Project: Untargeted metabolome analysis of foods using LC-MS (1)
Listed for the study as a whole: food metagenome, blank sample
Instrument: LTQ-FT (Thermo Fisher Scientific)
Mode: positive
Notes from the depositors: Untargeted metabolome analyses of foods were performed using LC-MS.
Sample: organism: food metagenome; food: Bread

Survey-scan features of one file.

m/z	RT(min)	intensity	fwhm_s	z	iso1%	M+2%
1395.449	37.57	8.6e4	23	-	-	-
872.031	37.57	7.9e4	12	2	85	-
996.696	37.57	7.7e4	23	-	-	-
1000.841	37.57	7.3e4	21	-	-	-
1394.649	37.57	7.1e4	23	-	-	-
967.416	37.57	6.6e4	35	-	-	-
520.713	37.57	6.3e4	7	-	-	-
1174.882	37.57	6.3e4	21	-	-	-
1169.547	37.57	5.8e4	23	-	-	-
1019.742	37.57	5.8e4	12	-	-	-
1394.444	37.57	5.3e4	21	-	-	-
1020.188	37.57	5.2e4	12	-	-	-
751.769	37.57	4.7e4	9	-	-	-
671.961	37.57	4.6e4	24	-	-	-
1189.383	37.57	4.4e4	26	3	123	-
615.790	37.57	3.9e4	32	-	-	-
393.152	37.57	3.9e4	9	-	-	-
839.159	37.57	3.8e4	32	-	-	-
678.869	37.57	3.6e4	12	-	-	-
480.490	37.57	3.5e4	30	-	-	-
1024.331	37.57	3.5e4	33	-	-	-
966.117	37.57	3.3e4	41	-	-	-
872.782	37.57	3.2e4	23	-	-	-
519.960	37.57	3.1e4	28	-	-	-
1043.473	37.57	3.1e4	21	-	-	-
845.074	37.57	3.1e4	41	-	-	-
519.585	37.57	2.6e4	47	2	57	-
452.931	37.57	2.6e4	14	3	107	-
996.789	37.57	2.5e4	26	3	172	-
1176.359	37.57	2.5e4	12	-	-	-
539.586	37.57	2.5e4	30	-	-	-
359.732	37.57	2.5e4	37	-	-	-
996.660	37.57	2.2e4	17	3	290	-
1394.847	37.60	1.0e5	25	1	47	-
996.178	37.60	1.0e5	24	-	-	-
872.281	37.60	9.8e4	25	-	-	-
872.407	37.60	7.9e4	16	-	-	-
872.156	37.60	7.9e4	14	-	-	-
1020.043	37.60	7.5e4	17	-	-	-
690.540	37.60	7.2e4	14	-	-	-
552.438	37.60	4.7e4	22	-	-	-
1408.658	37.60	4.4e4	24	-	-	-
1189.551	37.60	4.0e4	26	3	131	-
876.157	37.60	3.5e4	24	-	-	-
1162.301	37.60	3.5e4	21	3	196	-
1171.690	37.60	3.0e4	16	-	-	-
483.720	37.60	2.8e4	58	-	-	-
502.218	37.60	2.7e4	16	-	-	-
559.448	37.60	2.2e4	43	-	-	-
1173.382	37.63	7.9e4	9	-	-	-
1162.041	37.63	7.7e4	19	-	-	-
613.807	37.63	7.3e4	14	-	-	-
1001.611	37.63	5.5e4	19	-	-	-
880.536	37.63	4.6e4	26	-	-	-
572.304	37.63	4.3e4	9	-	-	-
1019.470	37.63	4.1e4	12	-	-	-
594.812	37.63	4.0e4	9	-	-	-
1023.314	37.63	4.0e4	10	-	-	-
1194.719	37.63	4.0e4	24	-	-	-
424.949	37.63	3.8e4	24	-	-	-
394.598	37.63	3.7e4	12	-	-	-
715.378	37.63	3.5e4	10	-	-	-
761.167	37.63	3.3e4	10	-	-	-
803.768	37.63	3.1e4	10	3	91	-
1292.669	37.63	3.1e4	11	-	-	-
996.646	37.63	3.0e4	26	-	-	-
871.905	37.63	3.0e4	25	-	-	-
996.503	37.63	3.0e4	25	-	-	-
460.361	37.63	2.9e4	22	-	-	-
687.551	37.63	2.8e4	11	-	-	-
996.266	37.63	2.7e4	21	1	95	-
761.416	37.63	2.7e4	9	-	-	-
996.516	37.63	2.7e4	7	-	-	-
1162.134	37.63	2.6e4	14	3	187	-
687.351	37.63	2.5e4	11	-	-	-
560.756	37.63	2.5e4	45	-	-	-
595.062	37.63	2.4e4	10	-	-	-
1043.336	37.63	2.2e4	16	-	-	-
1395.248	37.66	1.1e5	21	-	-	-
715.129	37.66	6.4e4	9	-	-	-
1163.308	37.66	2.7e4	19	-	-	-
1168.869	37.66	2.4e4	19	-	-	-
572.704	37.66	2.3e4	11	-	-	-
598.067	37.66	2.3e4	11	-	-	-
572.504	37.68	4.8e4	11	-	-	-
572.103	37.68	3.2e4	9	-	-	-
503.287	37.68	2.2e4	7	-	-	-
741.144	37.71	6.5e4	9	-	-	-
592.917	37.71	6.2e4	9	-	-	-
872.656	37.71	5.1e4	24	-	-	-
593.115	37.71	4.7e4	9	-	-	-
740.894	37.74	3.5e4	11	2	145	-
741.646	37.74	2.4e4	9	-	-	-
681.841	37.74	2.4e4	11	-	-	-
1023.744	37.74	2.3e4	13	-	-	-
593.318	37.77	4.2e4	9	-	-	-
945.750	37.77	4.1e4	13	3	134	-
852.859	37.77	3.3e4	11	-	-	-
1003.758	37.77	3.0e4	14	-	-	-
853.057	37.77	3.0e4	7	-	-	-
852.659	37.77	2.4e4	9	-	-	-
736.321	37.77	2.4e4	11	-	-	-
1004.047	37.77	2.2e4	23	-	-	-
707.761	37.80	7.1e4	15	-	-	-
707.560	37.80	6.0e4	15	-	-	-
707.360	37.80	5.0e4	13	1	28	-
708.162	37.80	3.3e4	13	-	-	-
736.424	37.80	3.3e4	11	2	68	-
736.071	37.80	3.1e4	9	-	-	-
748.921	37.83	9.5e4	9	-	-	-
748.670	37.83	8.0e4	9	2	53	-
748.419	37.83	4.2e4	11	1	67	-
763.403	37.83	3.5e4	9	3	180	-
707.960	37.87	7.1e4	13	-	-	-
573.054	37.87	7.0e4	11	2	36	-
562.322	37.87	6.7e4	9	3	78	-
572.804	37.87	5.0e4	9	2	96	-
854.437	37.90	3.8e4	9	3	108	-
641.829	37.90	3.4e4	11	-	-	-
641.329	37.93	9.7e4	11	-	-	-
641.079	37.93	7.4e4	11	2	101	-
597.084	37.93	5.5e4	12	-	-	-
636.517	37.93	5.4e4	14	-	-	-
690.537	37.93	3.9e4	11	-	-	-
613.814	37.93	3.7e4	13	-	-	-
636.716	37.93	3.3e4	14	-	-	-
644.832	37.96	6.5e4	10	-	-	-
795.393	37.96	5.5e4	16	-	-	-
596.833	37.96	4.8e4	12	2	60	-
636.316	37.96	4.4e4	10	-	-	-
644.582	37.96	4.2e4	11	2	100	-
623.305	37.96	3.1e4	12	-	-	-
795.144	37.99	7.4e4	10	2	56	-
794.894	37.99	3.8e4	13	2	141	-
858.472	37.99	3.6e4	10	3	93	-
793.914	37.99	2.3e4	12	2	108	-
759.551	38.02	2.8e4	12	3	72	-
552.444	38.02	2.6e4	12	-	-	-
911.058	38.02	2.5e4	10	-	-	-
911.262	38.02	2.4e4	12	-	-	-
623.504	38.02	2.3e4	14	-	-	-
656.357	38.06	3.5e4	14	2	57	-
911.461	38.06	3.2e4	12	-	-	-
557.793	38.09	5.2e4	10	-	-	-
557.542	38.09	4.1e4	12	2	74	-
1175.886	38.09	2.3e4	16	-	-	-
440.743	38.13	4.3e4	14	2	53	-
874.468	38.16	5.0e4	14	3	136	-
539.809	38.16	4.9e4	8	2	48	-
690.553	38.16	4.3e4	12	-	-	-
1008.186	38.16	3.7e4	23	-	-	-
690.154	38.16	3.3e4	14	-	-	-
719.411	38.19	6.7e4	10	3	100	-
377.146	38.19	6.7e4	17	-	-	-
690.354	38.19	4.3e4	15	-	-	-
540.060	38.19	4.0e4	10	-	-	-
761.415	38.19	3.8e4	15	3	124	-
1008.045	38.19	3.8e4	14	-	-	-
736.320	38.19	3.5e4	10	-	-	-
1008.331	38.19	3.3e4	22	-	-	-
623.983	38.19	3.2e4	10	3	69	-
651.335	38.19	2.4e4	12	3	96	-
736.070	38.23	3.9e4	12	2	47	-
574.583	38.23	3.7e4	10	2	74	-
703.349	38.23	3.0e4	8	-	-	-
574.834	38.26	4.0e4	10	-	-	-
703.151	38.26	3.4e4	12	-	-	-
424.957	38.26	2.4e4	30	-	-	-
796.880	38.30	6.4e4	14	2	52	-
757.447	38.30	3.6e4	14	1	40	-
956.058	38.33	4.3e4	8	-	-	-
796.713	38.33	4.0e4	10	2	103	-
984.687	38.33	3.9e4	24	-	-	-
956.257	38.33	3.6e4	12	-	-	-
713.860	38.33	3.4e4	10	2	87	-
956.458	38.33	3.4e4	10	-	-	-
1008.191	38.33	3.3e4	14	-	-	-
951.811	38.33	3.1e4	8	-	-	-
577.844	38.33	2.8e4	10	2	55	-
714.611	38.33	2.6e4	12	-	-	-
955.859	38.33	2.5e4	14	-	-	-
714.109	38.37	6.4e4	10	-	-	-
706.886	38.40	1.0e5	12	2	125	-
707.637	38.40	6.6e4	12	-	-	-
898.459	38.40	4.6e4	12	3	156	-
773.438	38.40	3.6e4	8	2	62	-
773.689	38.40	2.7e4	11	-	-	-
985.020	38.43	7.7e4	22	3	95	-
717.613	38.43	5.7e4	11	2	52	-
717.362	38.43	4.2e4	11	2	119	-
690.558	38.43	4.2e4	26	-	-	-
618.910	38.43	4.1e4	14	-	-	-
613.831	38.43	3.9e4	28	-	-	-
773.386	38.43	3.1e4	24	2	110	-
476.950	38.43	3.1e4	11	3	72	-
773.136	38.43	3.0e4	13	2	144	-
619.111	38.43	2.8e4	11	-	-	-
789.207	38.43	2.8e4	26	-	-	-
552.450	38.43	2.7e4	22	-	-	-
619.511	38.43	2.5e4	10	-	-	-
